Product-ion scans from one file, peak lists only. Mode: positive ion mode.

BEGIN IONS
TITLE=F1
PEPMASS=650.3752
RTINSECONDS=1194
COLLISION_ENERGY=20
60.0810 17
87.0445 20
133.0863 17
178.2247 38
181.9759 13
251.1792 17
253.0489 14
297.1702 35
300.8319 15
313.6635 10
313.6888 14
350.0694 15
379.2474 21
456.3308 30
474.3432 999
475.2810 15
523.3065 16
544.0214 15
549.7881 15
584.4287 12
591.6724 15
650.3752 452
END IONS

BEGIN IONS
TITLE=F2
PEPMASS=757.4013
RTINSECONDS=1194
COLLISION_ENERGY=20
167.8493 30
192.8316 35
210.9997 38
254.9005 33
277.1849 30
302.1789 29
313.7094 29
335.3095 30
337.1027 41
364.8600 39
451.1649 17
453.1616 37
470.2649 115
471.1905 31
493.1371 231
521.2828 33
542.9335 33
551.2136 38
563.2158 55
581.2306 42
595.3490 999
599.2408 42
757.4009 128
END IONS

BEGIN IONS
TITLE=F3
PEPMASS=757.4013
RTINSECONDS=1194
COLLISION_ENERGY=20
162.0716 16
162.9121 12
179.1277 18
261.0073 16
337.1035 18
372.2212 16
380.3867 16
440.9812 10
451.1647 17
453.1628 19
464.1570 16
470.2651 101
471.1558 16
492.9286 16
493.1372 120
493.1746 19
563.2163 22
581.2283 21
595.3492 999
599.2379 28
621.7419 18
621.9646 15
631.3415 16
755.5852 17
757.4006 90
END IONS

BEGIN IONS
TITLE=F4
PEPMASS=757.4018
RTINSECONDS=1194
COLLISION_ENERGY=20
50.0628 15
61.9365 12
156.1100 15
303.6919 14
337.1024 25
470.2646 115
493.1379 72
499.6960 14
521.2014 14
528.8223 13
563.2164 40
581.2263 30
595.3490 999
599.2393 30
632.3202 21
711.2654 14
757.4000 68
END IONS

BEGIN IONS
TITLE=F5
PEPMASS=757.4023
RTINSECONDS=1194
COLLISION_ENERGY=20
92.9624 33
110.9868 35
126.0140 32
182.2347 31
190.9858 35
191.1808 31
233.2749 35
289.2681 35
321.1428 31
326.7322 30
337.1034 35
353.8574 34
369.4553 33
407.4457 33
447.1961 35
453.1604 41
470.2650 115
473.2923 31
479.4563 29
493.1390 234
503.5589 23
581.2304 39
585.7890 29
595.3494 999
595.4045 47
710.1924 32
748.2819 33
757.4007 94
END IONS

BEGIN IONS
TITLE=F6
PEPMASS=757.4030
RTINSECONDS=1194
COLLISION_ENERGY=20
68.9201 12
79.0815 10
129.9240 18
148.8706 20
190.8272 20
194.1504 14
272.9989 17
337.1047 30
371.9854 21
387.1052 16
470.2664 119
493.1399 43
521.8217 19
563.2190 42
593.2145 17
595.3503 999
595.4069 32
599.2358 23
601.8251 17
634.2286 18
757.4027 98
END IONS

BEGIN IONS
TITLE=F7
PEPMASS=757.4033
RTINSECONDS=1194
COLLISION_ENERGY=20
56.9174 14
63.9546 21
93.8979 17
164.8147 18
169.1786 16
178.2274 78
219.8849 20
222.9411 13
248.1553 21
335.0174 24
337.1061 28
345.2373 11
390.6607 21
406.9551 21
411.1871 17
436.4190 21
446.4718 21
470.2653 97
493.1394 55
539.2161 26
547.7277 21
581.2309 24
595.3503 999
599.2374 30
633.2644 22
757.3992 101
END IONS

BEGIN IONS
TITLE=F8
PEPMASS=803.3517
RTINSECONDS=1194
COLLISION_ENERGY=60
56.9649 999
98.9753 174
110.9752 65
115.0070 324
116.9859 125
128.9859 122
133.0172 300
144.9809 167
162.9913 93
195.0691 60
199.0268 57
215.0744 358
217.0904 278
233.0849 732
235.1008 817
239.0589 227
251.0952 155
253.1111 199
257.0692 116
261.0803 117
279.0907 313
297.1015 195
345.1731 75
355.1588 68
357.1739 313
373.1695 84
375.1841 350
391.1791 77
393.1948 499
403.1774 54
409.1901 82
411.2048 385
417.1932 65
429.2149 94
481.2111 84
626.9615 58
END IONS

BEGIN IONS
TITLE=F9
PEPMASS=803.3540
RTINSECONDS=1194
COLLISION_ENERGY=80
56.9649 999
67.0541 22
84.9596 63
91.0541 51
93.0698 28
98.9751 67
102.9699 23
105.0696 27
110.9752 30
115.0068 191
116.9857 64
126.9699 22
128.9858 46
133.0173 133
134.9964 22
144.9806 75
145.1005 23
146.9962 32
162.9912 46
183.0320 26
200.0354 39
215.0745 272
233.0850 202
235.1002 41
251.0953 33
274.1621 23
287.1307 34
301.1494 26
305.1422 26
313.1475 41
319.1591 25
350.3052 23
357.1736 36
375.1854 37
393.1958 35
731.7977 23
END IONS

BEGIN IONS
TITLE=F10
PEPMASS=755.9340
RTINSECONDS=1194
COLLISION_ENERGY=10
55.9921 23
58.9325 23
61.9557 43
68.8950 29
109.1314 24
114.0661 61
131.8567 41
156.9187 43
158.9592 43
165.0161 42
192.1160 40
200.1376 35
228.0777 35
229.1550 630
230.1582 45
247.8470 43
286.1765 999
287.1784 79
297.6928 48
340.1125 25
356.9127 48
363.1264 41
399.2610 300
429.0294 47
460.8901 35
513.3038 114
628.0653 39
753.7751 59
755.9341 759
END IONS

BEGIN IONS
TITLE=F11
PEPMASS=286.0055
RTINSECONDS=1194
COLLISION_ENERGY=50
55.0536 82
55.9338 154
56.9642 280
67.0536 83
79.0537 133
81.0694 129
85.0279 95
91.0537 149
93.0694 102
95.0486 86
95.0850 87
105.0694 122
107.0487 190
116.0014 79
119.0850 68
134.0120 79
147.0436 107
147.9828 144
150.9837 91
152.9994 67
162.9837 179
163.0062 140
165.0222 87
165.9933 666
178.9787 147
180.9943 849
181.0169 698
183.0326 272
184.0040 999
196.9893 89
199.0276 898
201.0434 157
202.0150 113
202.0257 169
203.0339 86
217.0384 92
END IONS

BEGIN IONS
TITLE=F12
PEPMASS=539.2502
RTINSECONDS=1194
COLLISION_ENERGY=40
85.0285 36
95.0856 29
114.0664 56
121.0650 25
135.0809 21
141.0184 29
145.1011 47
147.1170 31
173.0960 38
195.1171 19
241.0722 57
241.1586 36
242.0803 102
243.0889 76
247.1485 23
249.1643 22
267.1749 47
285.1856 21
291.1750 42
293.0701 47
297.1854 48
309.1850 55
315.1962 27
321.1017 27
327.1486 25
327.1953 77
337.0602 60
345.1017 21
345.2067 49
355.0708 42
359.1350 41
363.1766 25
363.2149 50
363.2476 27
377.1463 999
378.1494 26
END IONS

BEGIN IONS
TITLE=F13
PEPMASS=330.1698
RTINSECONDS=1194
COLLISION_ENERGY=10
182.1176 24
330.1699 999
END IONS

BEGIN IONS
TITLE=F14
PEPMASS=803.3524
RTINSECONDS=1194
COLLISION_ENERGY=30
178.2271 50
235.1004 55
239.0591 24
261.0799 173
279.0905 999
289.0750 42
297.1010 345
302.1064 40
307.0852 159
321.1007 233
335.0799 172
337.0963 25
347.0809 27
349.0961 41
357.1009 49
373.0965 30
375.1112 24
377.0899 69
393.1970 26
411.2061 55
419.1015 41
435.2059 27
447.2064 26
461.1860 33
463.2020 31
465.2162 24
479.1946 41
481.2107 25
493.2119 32
521.2073 33
533.2083 46
539.2686 26
551.2178 102
557.2792 49
569.2253 27
597.3083 80
END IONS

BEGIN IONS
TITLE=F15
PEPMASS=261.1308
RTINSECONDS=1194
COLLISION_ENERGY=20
261.1310 999
END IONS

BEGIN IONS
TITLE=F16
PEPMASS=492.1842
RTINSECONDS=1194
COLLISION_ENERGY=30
161.1323 10
175.1479 18
185.1328 16
203.1430 29
211.1084 42
221.1536 84
239.1638 23
271.1362 13
272.1621 999
280.2633 16
298.1414 20
299.1673 39
316.1226 81
316.1520 149
316.1937 36
334.1326 251
344.1164 19
352.1435 39
357.1487 16
362.1271 31
368.1366 13
404.1378 13
439.1992 12
492.1834 11
END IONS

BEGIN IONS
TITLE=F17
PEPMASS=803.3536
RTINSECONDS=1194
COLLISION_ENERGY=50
56.9650 292
98.9752 57
115.0065 100
116.9860 64
128.9858 49
129.8926 40
133.0171 78
162.9915 41
195.0695 41
215.0746 131
217.0900 197
233.0848 508
235.1006 999
239.0592 315
251.0955 161
253.1111 248
257.0701 151
261.0797 322
279.0906 977
289.0756 48
297.1009 324
302.1074 42
311.3328 40
357.1739 137
375.1840 318
393.1953 557
405.1948 44
409.1894 52
411.2054 491
417.1947 94
429.2156 65
435.2057 65
453.2172 70
463.2000 127
577.3046 39
759.1815 40
END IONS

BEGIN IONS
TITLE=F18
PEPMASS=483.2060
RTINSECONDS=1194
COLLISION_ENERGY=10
307.1888 8
447.2111 5
465.1944 85
483.2054 999
END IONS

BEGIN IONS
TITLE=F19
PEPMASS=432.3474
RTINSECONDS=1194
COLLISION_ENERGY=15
257.1150 6
307.1010 9
415.2541 15
432.3472 999
END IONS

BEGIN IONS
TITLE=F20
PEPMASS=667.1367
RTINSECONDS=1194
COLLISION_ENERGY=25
303.0895 32
321.1001 198
322.1036 15
339.1108 38
363.1107 80
391.1059 12
419.1007 28
479.1219 999
480.1253 123
497.1325 39
END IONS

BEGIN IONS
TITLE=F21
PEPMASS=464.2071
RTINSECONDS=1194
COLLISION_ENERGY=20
131.0493 40
136.0758 56
168.1020 999
186.1126 68
287.0894 17
287.1260 11
288.1305 24
288.1602 49
335.2375 15
340.1423 11
410.2696 14
441.1263 21
464.2088 459
END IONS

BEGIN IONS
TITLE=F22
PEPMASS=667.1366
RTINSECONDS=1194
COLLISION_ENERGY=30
232.9845 12
303.0896 184
304.0933 13
321.1002 999
322.1036 83
339.1109 166
340.1142 12
344.1163 51
363.1109 190
364.1143 18
391.1059 49
419.1007 61
479.1219 986
480.1253 122
497.1325 32
END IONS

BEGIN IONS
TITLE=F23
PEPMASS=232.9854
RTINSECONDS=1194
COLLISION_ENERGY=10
153.0285 55
190.9867 5
215.1067 8
215.1430 7
232.9855 999
END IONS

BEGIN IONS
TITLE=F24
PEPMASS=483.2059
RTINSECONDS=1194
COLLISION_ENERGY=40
56.9650 102
115.0069 51
133.0174 28
215.0746 68
217.0902 199
221.0489 27
233.0852 337
235.1008 999
239.0594 167
243.0697 18
247.1810 13
251.0957 92
253.1114 237
257.0700 83
258.1168 19
261.0801 214
276.1276 20
279.0907 846
293.1065 11
297.1012 351
302.1069 36
307.1880 26
407.1534 34
447.1847 156
465.1949 81
END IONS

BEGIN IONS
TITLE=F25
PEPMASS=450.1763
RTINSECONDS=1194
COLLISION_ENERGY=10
274.1439 60
450.1761 999
END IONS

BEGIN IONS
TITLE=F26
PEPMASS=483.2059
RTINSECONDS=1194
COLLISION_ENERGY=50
56.9650 675
115.0068 266
122.0965 25
133.0174 157
147.0442 21
156.0333 12
177.0590 15
195.0693 22
198.0240 12
215.0745 476
217.0901 413
219.0693 21
221.0484 32
233.0851 999
235.1007 994
239.0592 193
243.0696 14
251.0956 216
253.1113 202
256.1010 31
257.0699 90
258.1167 24
261.0800 114
274.1111 17
276.1270 19
279.0906 334
297.1010 162
302.1064 17
END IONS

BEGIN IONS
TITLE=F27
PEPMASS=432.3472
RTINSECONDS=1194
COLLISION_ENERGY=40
320.0843 5
432.3471 999
END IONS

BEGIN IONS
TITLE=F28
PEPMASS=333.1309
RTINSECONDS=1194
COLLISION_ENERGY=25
315.1962 8
333.1310 999
END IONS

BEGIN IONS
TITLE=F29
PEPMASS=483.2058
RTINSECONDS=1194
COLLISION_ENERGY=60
56.9649 999
74.9755 17
91.0542 10
115.0068 321
122.0965 22
133.0174 201
151.0278 11
156.0333 18
177.0587 14
193.0535 10
195.0694 20
198.0241 10
215.0745 578
217.0901 140
219.0694 14
233.0851 636
235.1007 203
239.0592 49
251.0956 99
253.1112 42
256.1011 27
257.0698 22
261.0801 15
279.0905 38
297.1011 20
END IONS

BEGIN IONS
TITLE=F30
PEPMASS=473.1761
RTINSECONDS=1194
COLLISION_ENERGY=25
61.0393 999
62.0596 37
85.0278 13
114.0657 17
141.0177 46
145.1007 22
161.1320 20
173.0955 52
191.1061 939
192.1095 66
201.1633 12
219.1011 483
219.1739 21
220.1046 32
275.0589 16
279.1244 12
279.1570 22
293.0693 11
297.0510 89
297.1100 10
297.1378 40
297.1666 209
298.1418 18
298.1704 14
315.0517 41
315.1477 46
331.1171 21
339.0519 16
359.1119 20
377.1223 19
393.2382 11
395.1334 46
END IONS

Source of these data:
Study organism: Homo sapiens
Data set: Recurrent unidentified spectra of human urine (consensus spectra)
